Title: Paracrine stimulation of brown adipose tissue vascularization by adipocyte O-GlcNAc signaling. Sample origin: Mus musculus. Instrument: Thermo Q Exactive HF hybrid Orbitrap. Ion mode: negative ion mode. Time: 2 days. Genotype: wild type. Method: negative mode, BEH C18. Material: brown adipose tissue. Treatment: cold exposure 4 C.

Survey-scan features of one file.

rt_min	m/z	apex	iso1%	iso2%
9.74	129.0194	3.6e4	-	-
9.74	131.0350	3.3e4	-	-
9.74	116.0353	2.9e4	-	-
9.74	173.1183	2.8e4	-	-
9.74	144.0667	2.7e4	-	-
9.74	433.2588	2.2e4	-	-
9.75	323.2227	1.8e5	33	-
9.75	276.9042	1.6e5	-	-
9.75	514.2931	1.2e5	-	-
9.75	367.2311	1.0e5	-	-
9.75	555.4427	9.8e4	-	-
9.75	606.3409	9.8e4	29	-
9.75	610.2625	6.9e4	-	-
9.75	417.2105	6.2e4	-	-
9.75	327.2904	5.2e4	-	-
9.75	127.3256	4.7e4	-	-
9.75	574.3265	4.4e4	-	-
9.75	700.3071	4.4e4	-	-
9.75	269.1312	3.8e4	-	-
9.75	137.0357	3.4e4	-	-
9.75	464.1508	2.7e4	-	-
9.75	530.3243	2.6e4	-	-
9.75	150.0020	2.3e4	-	-
9.75	84.8015	2.0e4	-	-
9.75	98.0247	1.7e4	-	-
9.76	740.5253	2.1e5	45	-
9.76	289.2170	1.9e5	23	-
9.76	577.2763	1.8e5	27	-
9.76	127.3241	1.5e5	-	-
9.76	285.2432	1.2e5	-	-
9.76	612.2546	1.2e5	-	-
9.76	449.2673	8.9e4	-	-
9.76	347.2591	7.6e4	-	-
9.76	377.1425	6.3e4	-	-
9.76	532.3036	4.0e4	-	-
9.76	398.3272	2.1e4	-	-
9.76	291.1960	1.9e4	-	-
9.77	351.2540	2.2e5	19	-
9.77	490.2935	1.9e5	23	-
9.77	299.2589	1.7e5	17	-
